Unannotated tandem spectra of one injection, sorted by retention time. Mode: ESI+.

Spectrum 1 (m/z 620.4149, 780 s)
620.410  999
540.007  128
617.509  57
136.116  44
393.966  39
323.255  38
455.978  35
457.984  33
583.358  33
175.151  32
353.961  32
415.982  32
617.588  31
351.958  30
427.846  30
456.006  30
209.947  29
315.025  28
568.281  28
579.547  28
152.105  27
617.293  27

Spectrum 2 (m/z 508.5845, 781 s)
508.579  999
506.222  173
471.103  149
505.444  126
506.464  125
214.132  95
271.325  92
265.976  89
310.835  89
174.112  88
441.279  88
130.158  87
192.943  87
487.897  85
492.542  81
234.948  78
257.304  72
351.182  72
496.179  72
173.128  71
150.129  68
229.118  68

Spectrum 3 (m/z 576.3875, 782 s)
576.384  999
574.520  47
573.408  41
226.946  39
573.457  38
574.412  37
243.150  33
221.140  32
574.450  28
437.354  27
488.196  27
574.831  26
184.085  26
256.271  26
172.116  25
244.179  25
411.156  25
536.681  25
285.023  24
569.382  24
150.125  24
516.428  24

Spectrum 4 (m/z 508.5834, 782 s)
508.580  999
505.446  436
506.454  185
172.118  181
311.292  147
465.338  125
471.096  123
256.298  122
336.130  111
302.942  110
152.142  106
116.058  105
129.149  96
151.132  96
506.222  90
177.049  85
320.104  85
464.375  85
506.375  85
150.121  82
214.175  82
306.894  81

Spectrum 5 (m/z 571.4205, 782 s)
571.417  999
172.115  153
283.262  99
568.329  97
232.122  88
303.272  88
569.499  88
568.258  83
256.222  82
321.016  75
173.083  74
207.113  74
231.117  74
240.030  74
241.957  74
348.290  74
455.362  73
312.300  71
448.938  71
568.475  71
200.948  68
484.444  68

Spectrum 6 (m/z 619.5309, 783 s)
619.525  999
558.018  108
540.006  97
617.507  83
617.304  81
351.967  80
323.253  78
477.989  70
455.992  70
617.567  70
331.958  66
292.927  55
413.976  54
475.998  50
415.977  49
321.242  47
391.974  45
393.964  45
191.963  43
173.081  42
311.948  42
247.903  40

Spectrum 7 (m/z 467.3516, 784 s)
467.349  999
465.337  216
465.414  161
172.111  132
464.420  129
427.297  109
447.257  108
356.171  96
201.159  93
397.219  92
379.218  89
361.195  87
108.043  86
173.988  86
464.525  86
174.112  84
261.062  84
268.028  84
259.040  81
399.193  81
139.135  78
116.977  77

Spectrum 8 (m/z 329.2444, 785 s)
329.243  999
283.175  167
215.184  153
261.142  139
204.086  122
285.134  118
286.136  114
289.249  110
123.119  106
285.292  104
286.279  102
287.282  98
327.250  90
151.142  86
268.269  84
150.126  80
315.191  79
175.947  77
109.107  71
307.211  71
301.189  69
326.168  69

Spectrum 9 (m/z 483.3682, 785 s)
483.367  999
480.548  553
481.556  277
480.460  249
481.315  203
481.366  167
481.471  143
245.101  130
281.196  119
480.344  119
129.075  112
420.228  110
481.256  110
242.273  108
218.923  106
465.328  106
265.963  102
440.369  102
226.212  100
116.055  99
244.226  99
150.129  97

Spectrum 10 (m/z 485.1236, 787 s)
485.121  999
483.358  647
482.383  253
116.053  251
172.115  209
447.313  193
445.356  189
439.348  176
482.525  172
150.136  163
168.109  163
427.414  149
483.469  142
467.352  136
142.156  128
316.270  128
349.174  128
482.558  121
173.118  117
435.307  113
117.048  111
440.343  111

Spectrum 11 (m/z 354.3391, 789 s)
354.336  999
264.269  171
265.266  68
184.071  48
185.073  39
268.298  39
105.029  37
339.176  37
57.029  37
117.074  34
156.098  34
313.029  34
135.013  34
331.299  34
109.086  33
149.096  32
187.149  32
313.293  32
267.267  31
210.931  30
239.232  30
266.277  30

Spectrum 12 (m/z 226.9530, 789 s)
225.144  999
184.205  779
225.111  701
128.140  688
201.973  688
209.106  688
116.968  649
158.958  610
166.071  571
174.133  558
118.966  506
211.128  493
104.987  299

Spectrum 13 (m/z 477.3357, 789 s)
477.334  999
475.323  239
475.097  175
172.116  149
474.381  139
459.340  120
475.435  118
474.419  88
270.971  86
455.238  82
124.082  81
228.260  81
241.159  76
242.180  76
221.113  71
411.324  71
391.254  70
402.197  67
439.306  64
390.206  63
440.155  63
344.870  60

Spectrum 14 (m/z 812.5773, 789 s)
150.127  999
151.129  134
184.073  119
135.105  32

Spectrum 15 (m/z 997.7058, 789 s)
997.698  999
226.951  343
494.580  265
132.095  227
545.379  212
666.468  212
725.552  212
543.507  209
725.641  209
726.560  200
602.123  194
328.890  179
406.968  173
781.093  173
793.546  173
439.199  170
734.908  170
100.114  167
466.341  167
522.592  167
542.487  164
645.414  164

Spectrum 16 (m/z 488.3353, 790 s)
488.330  999
447.361  101
485.129  74
449.336  72
486.404  71
486.499  71
226.956  67
378.098  55
446.349  54
296.225  52
431.354  51
218.922  49
420.901  49
474.846  46
230.917  45
485.371  45
134.999  44
446.318  44
227.179  43
352.914  43
485.335  43
339.169  42

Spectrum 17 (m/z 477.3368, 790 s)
477.334  999
475.316  316
184.896  113
475.094  111
475.406  102
439.130  80
396.787  64
135.117  63
172.114  61
474.402  61
299.168  58
417.270  57
188.100  57
435.309  57
434.291  56
158.093  53
219.093  52
311.998  52
108.039  51
135.005  50
166.086  50
364.862  50

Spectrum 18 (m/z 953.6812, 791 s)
953.673  999
294.939  163
406.852  111
226.956  94
375.946  92
135.002  88
680.627  85
438.753  82
885.793  82
430.910  79
936.825  79
477.323  78
589.343  78
776.574  74
814.725  74
813.788  72
473.097  71
889.380  69
949.808  69
392.864  68
497.545  68
751.624  68

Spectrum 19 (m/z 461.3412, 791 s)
461.337  999
459.324  346
393.294  126
459.378  91
359.212  83
393.203  83
185.004  82
332.956  82
459.396  76
226.947  75
458.420  75
150.126  73
458.469  73
458.318  67
281.796  66
391.268  64
419.281  64
173.081  63
255.023  62
286.904  59
444.298  59
458.381  59

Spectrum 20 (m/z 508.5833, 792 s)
508.581  999
506.472  197
506.405  177
506.569  170
492.552  118
226.956  113
221.919  108
505.242  104
212.168  96
301.196  96
493.536  94
333.272  90
434.441  87
109.101  84
266.151  82
135.006  81
173.081  81
284.338  81
464.277  79
237.932  76
116.049  74
256.292  74

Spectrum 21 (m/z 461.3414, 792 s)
461.340  999
459.321  565
359.197  543
458.484  204
116.055  161
364.247  161
175.148  154
173.013  145
309.273  145
337.175  140
458.199  140
141.116  135
226.948  135
139.152  128
185.997  128
216.916  126
327.236  126
211.036  123
254.172  123
445.428  121
403.268  116
414.135  112

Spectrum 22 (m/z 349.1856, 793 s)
349.183  999
184.073  109
264.264  67
312.320  55
347.175  55
129.985  44
308.252  43
257.243  38
98.062  37
196.078  37
347.236  34
256.267  33
303.144  31
226.182  30
265.963  30
309.203  30

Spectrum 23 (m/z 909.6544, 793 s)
909.644  999
494.567  140
226.955  135
522.591  130
270.991  121
200.952  120
326.893  115
310.927  113
498.919  108
756.550  106
353.222  104
495.559  104
702.864  101
352.893  99
656.592  99
775.986  99
172.114  98
229.161  98
232.900  98
243.936  98
469.920  96
486.124  94

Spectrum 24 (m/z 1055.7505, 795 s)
393.297  999
685.438  777
686.437  526
394.297  240
687.435  163
395.309  121
1055.735  92
916.561  66
583.743  65
716.403  64
853.665  61
582.878  57
362.331  56
556.938  55
684.606  55
703.433  53
464.912  52
929.525  52
281.169  51
684.418  49
872.888  49
924.847  49

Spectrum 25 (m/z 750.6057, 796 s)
413.266  999
414.270  256
301.142  140
415.274  70
302.143  54
685.437  42
360.323  36
171.006  34
150.126  30

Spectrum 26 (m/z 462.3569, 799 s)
462.353  999
150.128  583
460.332  303
358.310  266
460.376  266
459.318  225
214.254  199
326.908  196
124.084  188
135.004  179
328.894  179
395.219  176
190.925  170
151.138  167
195.120  165
172.112  153
306.911  150
189.043  147
226.948  141
317.180  139
158.955  136
270.978  130

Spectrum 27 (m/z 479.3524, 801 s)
479.349  999
477.329  467
476.426  211
439.313  113
477.411  101
476.386  93
441.129  91
417.320  85
344.220  82
282.288  75
477.258  75
116.053  74
218.917  70
476.478  69
419.343  68
437.346  66
284.298  65
476.320  65
189.161  64
431.910  64
439.139  63
170.008  61

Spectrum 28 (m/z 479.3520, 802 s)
479.347  999
477.334  555
476.436  277
436.364  241
440.202  222
441.204  176
476.370  167
477.284  167
135.011  162
229.109  159
476.317  148
477.259  148
202.097  145
274.181  143
172.114  140
462.331  135
477.217  135
354.902  132
286.945  129
226.957  126
180.172  123
326.243  123

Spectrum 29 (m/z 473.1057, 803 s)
473.101  999
471.104  820
172.114  402
116.051  166
471.336  149
471.244  147
200.953  146
336.928  138
270.974  130
429.264  117
267.969  113
285.016  113
162.914  105
461.819  105
156.150  95
271.234  94
204.060  92
280.895  92
286.029  92
107.050  91
158.958  88
303.920  88

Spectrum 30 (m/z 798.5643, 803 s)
136.112  999
137.114  170
184.070  145
150.128  76
608.867  49
172.117  41
138.114  39
360.318  39
660.785  38
796.586  36
634.873  35
131.165  34
213.146  34
411.127  34
653.571  34
796.644  33
134.099  33
200.961  33
121.087  32
274.973  31
767.995  31
443.138  30

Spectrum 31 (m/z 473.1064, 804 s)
473.105  999
471.104  928
116.053  421
172.115  219
471.331  215
471.249  202
200.951  178
429.282  132
270.980  115
151.035  108
342.196  101
471.485  95
167.069  91
304.202  88
431.316  88
430.277  87
207.805  84
427.353  82
470.546  82
286.016  81
148.121  80
471.161  78

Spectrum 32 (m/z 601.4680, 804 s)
601.464  999
599.440  71
200.955  70
368.120  43
151.133  41
150.129  33
226.949  29
533.372  29
491.267  29
599.479  28
136.112  28
158.088  28
158.963  27
217.104  27
558.499  27
599.344  27
536.957  27
304.212  25
343.221  25
116.092  24
194.016  24
359.277  24

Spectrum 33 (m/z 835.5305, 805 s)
173.078  999
652.603  105
226.955  85
150.128  84
174.081  83
833.666  63
217.112  54
522.596  51
216.928  47
778.585  47
583.835  42
494.566  41
471.285  40
796.576  40
184.069  39
686.435  38
175.090  37
833.817  37
175.950  36
227.957  36
333.948  36
612.610  36

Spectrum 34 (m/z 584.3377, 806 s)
584.334  999
455.183  261
156.140  241
268.081  220
395.219  210
172.113  197
282.278  179
363.246  119
538.516  100
116.052  94
582.410  88
226.952  83
283.276  74
341.260  72
299.048  70
456.182  67
551.373  67
135.104  63
279.210  62
243.946  61
174.115  60
254.248  60

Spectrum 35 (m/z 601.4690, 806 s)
601.464  999
150.126  139
135.003  101
226.952  98
599.472  95
200.954  83
599.329  76
232.903  72
418.366  63
322.276  62
226.218  60
189.142  59
249.935  59
270.985  59
311.925  59
396.880  56
295.165  55
534.899  55
599.563  55
236.929  54
116.059  53
170.102  53

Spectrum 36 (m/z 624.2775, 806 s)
622.031  999
540.010  246
150.125  136
173.083  99
331.955  89
393.971  89
477.985  89
624.274  87
269.937  82
270.000  82
227.958  75
455.998  71
560.497  65
243.940  65
337.171  64
325.187  62
622.164  59
352.893  56
354.929  55
621.955  52
547.334  51
197.974  50

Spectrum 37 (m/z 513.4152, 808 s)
513.412  999
510.317  119
511.570  111
510.559  107
511.404  71
473.096  53
475.357  52
255.290  50
286.308  44
167.792  41
226.952  41
322.276  39
260.946  37
473.274  37
184.978  37
256.261  34
243.941  34
424.826  34
132.986  33
216.925  33
282.312  33
311.011  33

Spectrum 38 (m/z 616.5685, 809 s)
616.563  999
150.130  569
173.079  233
614.565  177
614.456  144
497.089  129
613.460  112
575.554  109
380.188  104
227.099  99
282.278  99
541.237  99
197.110  97
136.114  93
477.339  92
135.006  90
458.340  88
226.948  87
545.970  85
151.128  83
550.971  82
317.173  80

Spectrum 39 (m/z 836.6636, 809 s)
836.656  999
173.078  853
226.953  209
150.126  190
498.888  110
146.985  106
430.905  101
358.847  90
652.601  82
270.222  79
320.253  78
134.997  74
198.978  73
313.889  70
164.008  69
184.073  69
110.936  67
654.625  66
641.911  64
349.190  63
453.525  63
781.467  63

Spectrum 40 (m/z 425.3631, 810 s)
425.361  999
218.925  56
133.097  36
189.151  36
261.146  35
175.146  35
269.199  34
423.310  33
135.007  32
217.160  32
270.026  31
384.336  30
408.336  30
137.133  29
365.308  28
200.951  28
361.192  28
423.282  27
121.101  27
139.138  27
192.151  27
296.339  27

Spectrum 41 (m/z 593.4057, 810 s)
173.079  999
310.313  580
593.403  567
591.384  300
174.080  218
150.127  211
590.539  207
328.310  200
481.274  185
591.469  180
175.958  165
392.187  160
226.956  156
590.438  151
490.377  149
336.091  142
340.252  140
591.211  140
123.020  138
259.194  131
344.114  131
427.156  131

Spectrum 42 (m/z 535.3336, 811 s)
535.331  999
282.279  348
532.500  140
135.003  83
300.285  71
532.494  68
226.958  66
497.384  62
533.358  60
533.490  60
532.449  58
532.343  51
183.125  50
465.367  50
150.133  49
382.310  48
165.121  47
231.147  47
283.108  46
532.214  45
507.257  45
266.177  42

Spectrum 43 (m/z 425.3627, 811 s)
425.358  999
407.362  71
334.160  60
288.029  57
201.162  55
381.151  55
423.306  55
116.053  51
270.022  49
171.116  47
187.147  47
357.152  47
406.395  45
423.339  45
405.353  44
218.920  43
319.243  43
184.891  42
423.392  42
216.925  41
310.825  41
242.844  38

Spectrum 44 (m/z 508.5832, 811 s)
508.581  999
441.299  300
442.300  62
506.471  55
464.359  53
282.314  42
256.265  38
465.363  37
493.563  30
135.003  30
169.106  30
216.922  28
254.299  28
270.330  28
172.119  27
255.160  27
461.396  27
381.327  26
506.344  26
180.892  26
226.955  26
506.383  26

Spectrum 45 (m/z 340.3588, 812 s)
340.357  999
338.339  106
183.174  67
136.038  62
170.161  62
338.177  59
135.005  55
270.991  54
268.308  46
338.115  44
184.076  43
286.194  39
322.316  37
255.135  32
227.183  28
321.312  23

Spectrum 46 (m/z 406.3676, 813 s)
406.366  999
167.993  121
270.975  105
402.409  80
184.071  67
95.087  64
135.002  64
210.218  64
105.066  61
217.098  60
271.975  60
345.321  60
140.052  59
404.227  59
116.058  56
228.907  52
364.915  50
306.939  46
403.491  46
322.976  45
323.323  45
241.255  43

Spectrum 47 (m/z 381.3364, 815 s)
381.332  999
155.174  92
367.354  87
231.099  75
226.943  73
326.225  72
170.985  69
280.215  63
379.309  61
177.010  58
348.325  58
107.969  57
149.099  52
307.142  52
366.384  51
243.941  49
254.036  49
362.998  49
324.326  45

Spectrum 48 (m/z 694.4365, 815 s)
424.140  999
694.435  707
425.143  419
426.135  274
150.127  172
398.155  144
226.945  140
397.148  135
368.073  134
396.149  127
420.896  127
340.079  107
109.101  102
692.588  100
472.240  90
275.085  86
629.442  85
691.513  85
551.018  83
274.887  82
159.118  80
403.228  80

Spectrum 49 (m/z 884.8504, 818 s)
466.535  999
467.536  496
463.354  471
464.355  253
468.541  100
465.356  98
441.299  93
270.977  86
470.209  73
462.349  69
442.310  67
395.282  64
462.405  53
467.334  53
226.950  52
465.292  52
642.935  52
467.375  48
191.173  47
317.152  47
468.394  47
462.852  46

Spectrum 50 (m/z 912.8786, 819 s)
494.565  999
495.569  349
496.576  163
441.297  76
499.239  45
494.357  40
158.967  37
493.356  35
534.365  35
596.453  33
172.117  33
497.577  33
216.927  32
242.844  31
499.282  31
496.330  30
848.611  30

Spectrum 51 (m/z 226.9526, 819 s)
184.209  999
155.070  666
225.140  602
184.099  569
153.994  537
158.965  526
166.160  505
111.118  473
211.108  473
162.970  462
185.097  440
210.106  419
143.958  387
212.118  387
209.155  376

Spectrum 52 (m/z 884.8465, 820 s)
466.536  999
463.351  561
467.538  393
442.300  182
441.297  166
468.540  163
465.332  123
464.357  122
466.370  110
409.877  68
140.972  66
468.365  65
449.389  64
135.006  63
467.352  63
882.648  62
443.310  60
814.874  60
881.115  57
398.943  56
224.887  55
469.549  54

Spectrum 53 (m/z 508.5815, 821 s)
508.576  999
441.298  876
442.298  187
256.263  161
284.295  141
506.473  132
464.369  74
285.301  70
506.535  70
254.286  67
310.311  62
506.389  56
465.368  55
257.264  52
468.243  49
318.127  40
441.894  40
505.461  39
506.061  37
268.311  37
445.105  37
244.260  36

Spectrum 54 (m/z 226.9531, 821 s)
158.965  999
184.208  940
225.141  921
167.179  774
116.968  735
114.093  627
90.975  617
145.954  549
161.968  539
208.085  539
171.058  490
143.958  460
163.965  451
198.111  402

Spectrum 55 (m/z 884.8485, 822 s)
466.534  999
463.357  554
464.356  360
441.293  244
467.534  208
226.954  123
468.540  122
442.300  120
443.312  112
881.623  112
465.359  107
494.571  92
375.279  83
817.860  79
150.126  77
468.446  77
693.890  77
200.951  75
481.413  73
518.855  71
472.097  69
265.956  66

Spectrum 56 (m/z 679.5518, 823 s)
679.548  999
677.481  51
472.889  48
677.446  43
205.042  34
441.299  34
135.005  33
675.642  30
151.129  28
262.118  28
136.112  27
282.104  27
505.336  27
662.377  27
475.167  26
292.295  26
317.064  26
677.544  26
261.944  25
116.051  25
184.076  25
157.126  24

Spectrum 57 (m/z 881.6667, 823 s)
466.531  999
463.354  716
441.295  634
461.342  385
464.354  291
679.547  283
442.297  244
200.951  223
459.324  213
158.963  209
879.655  151
217.108  147
462.341  146
465.369  124
243.939  117
879.722  114
226.946  110
466.372  109
464.414  105
150.130  104
305.205  100
407.961  97

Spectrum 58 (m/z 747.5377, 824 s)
679.546  999
680.547  306
681.544  187
710.373  145
744.642  145
687.493  139
319.332  103
574.886  93
108.043  89
167.975  89
745.644  89
150.131  86
184.072  85
300.150  83
468.234  83
744.819  83
744.440  80
111.116  79
240.190  79
745.577  79
682.477  78
703.601  76

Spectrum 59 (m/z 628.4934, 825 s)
560.501  999
561.497  598
150.128  332
626.567  149
628.485  123
562.505  116
441.299  115
625.370  112
173.080  107
625.565  107
522.493  104
167.998  96
213.147  96
344.205  94
177.163  91
326.285  90
588.228  90
151.128  88
324.194  88
207.110  87
172.119  86
122.103  84

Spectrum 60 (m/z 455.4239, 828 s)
199.180  999
217.192  703
455.419  698
453.325  400
156.137  288
200.187  263
453.414  197
409.345  164
265.087  162
199.144  157
181.012  154
383.326  154
177.161  149
409.156  149
143.114  142
282.277  139
453.361  137
218.193  129
437.346  129
250.130  126
414.268  121
453.207  121

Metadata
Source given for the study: mixed oral bacterial isolates
Acquired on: maXis
Material: biofilm extract
Title: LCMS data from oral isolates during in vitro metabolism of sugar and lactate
